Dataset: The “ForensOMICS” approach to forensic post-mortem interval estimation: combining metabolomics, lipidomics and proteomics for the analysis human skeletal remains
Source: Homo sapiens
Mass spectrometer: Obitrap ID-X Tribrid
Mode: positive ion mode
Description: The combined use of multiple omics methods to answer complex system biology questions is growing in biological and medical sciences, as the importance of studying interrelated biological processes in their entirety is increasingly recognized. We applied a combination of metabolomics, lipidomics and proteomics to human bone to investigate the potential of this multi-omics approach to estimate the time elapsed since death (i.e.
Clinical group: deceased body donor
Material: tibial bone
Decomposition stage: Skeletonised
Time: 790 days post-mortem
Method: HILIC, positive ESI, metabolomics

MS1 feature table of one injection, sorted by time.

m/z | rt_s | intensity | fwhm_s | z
437.2353 | 463 | 8.0e4 | 2 | -
481.2614 | 463 | 7.7e4 | 5 | -
526.2615 | 463 | 7.3e4 | 4 | -
553.7239 | 463 | 7.1e4 | 3 | -
901.6224 | 463 | 7.1e4 | 4 | 2
349.1831 | 463 | 7.0e4 | 2 | -
778.5457 | 463 | 7.0e4 | 2 | -
841.5216 | 463 | 6.6e4 | 2 | -
412.2665 | 463 | 6.6e4 | 4 | -
880.1116 | 463 | 6.4e4 | 8 | -
638.3243 | 464 | 9.7e4 | 5 | -
625.1426 | 464 | 7.8e4 | 4 | -
235.1184 | 464 | 3.3e5 | 5 | 1
594.2136 | 465 | 2.1e5 | 4 | 1
210.1232 | 465 | 2.0e5 | 5 | -
328.1609 | 465 | 1.5e5 | 6 | -
298.1950 | 465 | 1.0e5 | 4 | -
382.2447 | 465 | 8.9e4 | 5 | -
214.1181 | 465 | 7.6e4 | 5 | -
283.1395 | 465 | 6.5e4 | 6 | -
444.2812 | 466 | 1.2e5 | 5 | 1
118.0859 | 467 | 2.8e5 | 11 | -
660.2983 | 467 | 1.1e5 | 4 | 1
540.2768 | 467 | 1.0e5 | 7 | -
173.4583 | 467 | 9.7e4 | 12 | -
131.1176 | 469 | 1.6e5 | 5 | -
430.2655 | 469 | 1.4e5 | 5 | 1
285.1915 | 469 | 1.1e5 | 5 | -
304.1762 | 469 | 8.9e4 | 4 | -
288.1912 | 471 | 2.3e5 | 5 | 1
300.1548 | 471 | 1.2e5 | 6 | 1
611.3135 | 471 | 1.1e5 | 5 | 1
558.2871 | 471 | 9.9e4 | 5 | 1
441.2451 | 471 | 7.2e4 | 5 | -
383.1926 | 472 | 1.1e5 | 6 | -
271.1759 | 472 | 1.0e5 | 4 | -
230.1607 | 472 | 1.4e5 | 4 | -
258.1807 | 472 | 1.3e5 | 5 | 1
527.3179 | 472 | 1.2e5 | 3 | 1
345.1879 | 472 | 7.8e4 | 8 | -
443.2245 | 472 | 6.6e4 | 5 | -
358.2079 | 472 | 6.5e4 | 4 | -
313.1500 | 474 | 3.4e5 | 5 | 1
240.1337 | 474 | 2.0e5 | 4 | -
942.4693 | 474 | 1.0e5 | 3 | 1
335.1320 | 474 | 7.7e4 | 3 | -
230.1858 | 474 | 1.9e5 | 4 | 1
484.2395 | 474 | 1.5e5 | 5 | 1
200.1390 | 474 | 1.3e5 | 4 | -
296.1235 | 474 | 7.4e4 | 5 | -
315.2133 | 474 | 7.1e4 | 4 | -
126.0547 | 475 | 3.1e5 | 11 | -
709.8836 | 475 | 7.2e4 | 4 | 2
391.0534 | 476 | 8.7e4 | 5 | -
393.0505 | 476 | 7.9e4 | 5 | -
501.0534 | 476 | 6.3e4 | 5 | -
338.0495 | 477 | 3.0e5 | 5 | -
713.0651 | 477 | 2.7e5 | 5 | 1
340.0469 | 477 | 2.5e5 | 5 | -
285.0464 | 477 | 2.4e5 | 5 | -
711.0681 | 477 | 2.2e5 | 5 | 1
287.0434 | 477 | 1.6e5 | 5 | -
336.0525 | 477 | 1.6e5 | 5 | -
283.0493 | 477 | 1.4e5 | 5 | -
717.0593 | 477 | 1.2e5 | 5 | -
709.0712 | 477 | 1.1e5 | 5 | -
446.0531 | 477 | 1.0e5 | 5 | -
444.0562 | 477 | 1.0e5 | 5 | -
342.0439 | 477 | 9.2e4 | 5 | -
177.0431 | 477 | 8.5e4 | 5 | -
554.0560 | 477 | 8.4e4 | 4 | -
448.0501 | 477 | 8.2e4 | 4 | -
552.0587 | 477 | 7.8e4 | 4 | -
499.0562 | 477 | 7.7e4 | 4 | -
179.0401 | 477 | 7.6e4 | 5 | -
150.1121 | 477 | 2.9e5 | 4 | 1
287.1344 | 477 | 7.4e4 | 6 | -
237.1228 | 477 | 6.7e4 | 5 | -
142.0972 | 478 | 7.7e4 | 5 | -
290.0017 | 478 | 7.3e4 | 6 | -
157.1081 | 480 | 1.4e5 | 5 | -
285.1916 | 480 | 7.3e4 | 5 | -
263.1386 | 480 | 1.0e5 | 5 | -
228.1703 | 480 | 7.7e4 | 5 | -
229.1543 | 481 | 2.4e5 | 5 | 1
399.1988 | 481 | 7.0e4 | 5 | -
203.1387 | 481 | 9.9e4 | 5 | -
407.1560 | 481 | 7.0e4 | 3 | -
200.1391 | 482 | 7.5e4 | 5 | -
140.0815 | 483 | 1.1e5 | 5 | -
123.0550 | 483 | 9.3e4 | 5 | -
129.1020 | 483 | 7.7e4 | 5 | -
247.1106 | 484 | 9.6e4 | 5 | -
159.1125 | 484 | 8.2e4 | 4 | -
570.2875 | 484 | 7.5e4 | 6 | 1
589.2609 | 484 | 7.4e4 | 5 | 1
468.2813 | 484 | 1.1e5 | 5 | 1
387.1875 | 485 | 1.6e5 | 5 | -
696.3664 | 485 | 1.0e5 | 4 | 1
585.2876 | 485 | 9.6e4 | 5 | -
